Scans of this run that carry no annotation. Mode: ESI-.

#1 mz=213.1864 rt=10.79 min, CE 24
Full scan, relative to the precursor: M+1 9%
59.0124 7
61.9870 41
65.9112 6
92.0765 7
102.9067 6
109.0792 7
132.0487 8
167.8728 18
168.9886 20
180.0328 12
180.8594 11
213.1860 100

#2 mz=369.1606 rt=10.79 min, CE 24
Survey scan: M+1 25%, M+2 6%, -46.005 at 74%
61.9871 100
83.0488 37
92.0751 28
131.0526 18
311.1693 57

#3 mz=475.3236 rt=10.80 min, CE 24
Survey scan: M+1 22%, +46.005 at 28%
61.9840 35
61.9870 76
78.9537 33
92.0752 55
110.9405 34
121.1407 32
325.1866 44
475.3212 100

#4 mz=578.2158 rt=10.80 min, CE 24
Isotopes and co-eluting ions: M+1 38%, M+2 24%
61.9871 100
74.0004 12
489.7799 15
562.6979 16

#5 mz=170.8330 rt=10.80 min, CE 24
59.0124 12
61.9869 21
62.9672 4
75.0053 5
89.0230 9
125.0968 5
125.8913 25
127.0754 6
127.1119 13
134.8645 6
168.8353 33
168.9893 6
170.8325 100

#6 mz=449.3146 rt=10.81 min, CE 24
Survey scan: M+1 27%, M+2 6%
61.9870 100
146.9653 64
281.0547 67
283.2654 74
405.0055 62
445.8065 64

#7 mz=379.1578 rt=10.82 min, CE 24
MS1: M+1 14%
53.9638 9
61.9870 14
136.0157 9
241.1125 10
283.2652 24
297.1540 27
311.1689 100
312.1734 15

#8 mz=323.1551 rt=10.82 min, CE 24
75.0188 32
191.0576 35
255.2333 100
267.1071 40

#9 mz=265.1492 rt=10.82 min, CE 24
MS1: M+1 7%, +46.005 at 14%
55.0447 10
61.9869 29
96.9590 12
180.0342 15
265.1486 100

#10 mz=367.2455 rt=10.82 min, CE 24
61.9498 12
61.9871 100
67.0085 11
274.8698 17
283.2647 57
327.8497 16

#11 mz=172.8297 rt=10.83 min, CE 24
59.0125 12
61.9870 64
125.8919 15
127.1118 12
127.8884 15
154.9463 53
166.8581 7
170.8326 51
171.0205 12
171.1024 42
171.1387 33
172.8302 100

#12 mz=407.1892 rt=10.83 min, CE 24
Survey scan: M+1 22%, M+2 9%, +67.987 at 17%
61.9869 33
92.0772 24
127.1443 19
135.1449 17
325.1878 93
325.2188 20
339.1998 100
340.2037 26

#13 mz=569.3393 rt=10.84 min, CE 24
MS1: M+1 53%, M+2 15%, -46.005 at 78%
61.9869 22
73.9787 17
78.8751 15
92.0742 33
106.9445 15
127.1136 19
151.8526 16
277.8272 19
391.2339 100
392.2387 30
493.3470 19

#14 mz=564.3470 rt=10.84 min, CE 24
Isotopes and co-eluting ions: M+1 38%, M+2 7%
252.3149 9
268.8578 10
449.0135 12
554.1403 10
564.3450 100

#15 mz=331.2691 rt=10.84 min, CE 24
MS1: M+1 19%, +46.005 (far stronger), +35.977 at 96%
59.9894 21
81.0700 23
99.9136 24
299.9948 26
331.2681 100

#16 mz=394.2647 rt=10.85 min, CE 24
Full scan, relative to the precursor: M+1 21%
57.0044 8
59.0125 100
61.9869 40
61.9896 8
62.0230 9
64.9223 8
228.1936 8
294.9248 10
311.1364 9
311.1664 42
325.1848 58
326.1900 21

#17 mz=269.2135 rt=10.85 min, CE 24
59.0126 93
81.9481 12
267.2327 15
269.2136 100

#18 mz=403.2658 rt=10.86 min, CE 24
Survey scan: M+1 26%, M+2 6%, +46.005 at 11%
61.9870 40
80.0975 13
146.9651 15
215.7669 16
269.0323 17
383.2992 16
403.2629 100

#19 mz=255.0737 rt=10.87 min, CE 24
253.2177 100

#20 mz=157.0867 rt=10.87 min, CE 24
59.0124 7
61.9870 3
89.0231 4
98.9380 4
99.9246 3
100.9326 28
113.0961 5
113.9252 23
115.9197 100
116.9274 3
157.0869 16

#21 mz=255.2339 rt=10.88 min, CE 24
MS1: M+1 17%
253.2180 1
255.2335 100

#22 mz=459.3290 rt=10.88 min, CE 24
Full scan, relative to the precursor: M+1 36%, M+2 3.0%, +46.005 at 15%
51.0354 2
51.0375 5
54.0767 1
61.8926 1
78.0695 1
83.9116 1
92.0777 2
120.8542 2
459.3284 100

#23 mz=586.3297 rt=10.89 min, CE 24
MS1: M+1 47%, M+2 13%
61.0167 5
61.9870 100
193.9751 6
205.0432 6
255.2339 10
348.3322 6
538.3151 7

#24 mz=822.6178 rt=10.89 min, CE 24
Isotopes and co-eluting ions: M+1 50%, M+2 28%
61.9870 100
164.8909 9
622.5905 10
667.0353 9

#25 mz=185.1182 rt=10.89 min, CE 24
57.0878 16
59.0125 48
61.9869 53
79.9742 15
92.0752 37
100.9328 19
115.9199 35
116.9278 30
135.9439 23
183.1382 20
185.1181 100

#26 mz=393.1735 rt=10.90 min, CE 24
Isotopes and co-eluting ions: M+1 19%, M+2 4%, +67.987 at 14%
59.0126 100
61.9871 10
311.1703 14
325.1856 17
326.1906 5

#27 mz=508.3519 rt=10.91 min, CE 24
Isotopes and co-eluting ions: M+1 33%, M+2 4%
59.0125 50
60.0161 7
61.9870 100
92.0749 9
146.9657 6
179.1874 6
235.2312 6
245.1831 6
429.1714 6
460.3253 9

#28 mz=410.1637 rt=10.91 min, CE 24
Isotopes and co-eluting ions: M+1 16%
51.0163 6
61.0402 6
61.9870 14
89.1085 7
92.0744 11
129.9753 8
325.1850 100
326.1897 22
391.2336 12

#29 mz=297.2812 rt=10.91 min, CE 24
61.9869 33
62.9553 11
182.8222 14
183.0130 23
297.2811 100

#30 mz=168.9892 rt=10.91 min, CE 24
59.0124 19
61.9871 68
83.0238 100
109.0392 17
125.0960 19
132.8677 13
134.8648 16
145.1571 10
168.9889 30

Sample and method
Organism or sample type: Homo sapiens
Mass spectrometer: Thermo Q Exactive Orbitrap
Sample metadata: genotype: IFITM3 overexpression; strain: K562; material: cultured cells; chromatography: Reversed phase; ACQUITY UPLC HSS T3 (150 x 2.1mm,1.8um); group: K562 Oe-IFITM3
Title: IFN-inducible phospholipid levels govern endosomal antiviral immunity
